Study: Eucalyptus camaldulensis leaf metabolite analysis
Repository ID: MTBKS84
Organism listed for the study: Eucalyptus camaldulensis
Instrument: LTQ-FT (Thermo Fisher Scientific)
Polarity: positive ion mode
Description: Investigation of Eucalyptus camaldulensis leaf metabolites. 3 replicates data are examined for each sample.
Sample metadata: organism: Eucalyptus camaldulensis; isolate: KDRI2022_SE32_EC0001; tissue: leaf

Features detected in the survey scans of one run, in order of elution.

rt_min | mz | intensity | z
30.37 | 271.188 | 1.7e4 | -
30.37 | 427.181 | 1.5e4 | -
30.37 | 457.169 | 1.1e4 | -
30.37 | 471.221 | 1.1e4 | -
30.39 | 350.218 | 1.3e4 | -
30.42 | 583.201 | 3.7e4 | -
30.42 | 810.903 | 2.5e4 | -
30.42 | 272.606 | 1.3e4 | -
30.44 | 561.219 | 4.3e4 | -
30.44 | 525.232 | 2.4e4 | -
30.44 | 371.207 | 1.6e4 | -
30.44 | 1042.475 | 1.5e4 | -
30.44 | 406.244 | 1.2e4 | -
30.46 | 989.460 | 1.9e4 | -
30.46 | 411.200 | 1.8e4 | -
30.46 | 1047.429 | 1.7e4 | -
30.46 | 811.921 | 1.6e4 | -
30.46 | 1073.510 | 1.4e4 | -
30.46 | 359.751 | 1.1e4 | -
30.48 | 465.218 | 6.0e4 | 1
30.48 | 465.241 | 4.6e4 | 1
30.48 | 905.475 | 4.3e4 | 1
30.48 | 721.390 | 3.2e4 | 1
30.48 | 441.233 | 2.3e4 | -
30.48 | 946.427 | 2.3e4 | 1
30.48 | 461.223 | 2.2e4 | -
30.48 | 272.607 | 2.2e4 | -
30.48 | 951.382 | 2.2e4 | 1
30.48 | 1042.530 | 1.5e4 | -
30.48 | 929.463 | 1.3e4 | -
30.48 | 900.463 | 1.3e4 | -
30.48 | 270.136 | 1.1e4 | -
30.51 | 883.492 | 5.9e4 | 1
30.51 | 837.523 | 5.1e4 | 1
30.51 | 484.207 | 3.9e4 | 2
30.51 | 549.186 | 3.2e4 | 1
30.51 | 333.191 | 1.5e4 | -
30.51 | 883.441 | 1.4e4 | -
30.51 | 693.839 | 1.3e4 | -
30.51 | 1027.540 | 1.1e4 | -
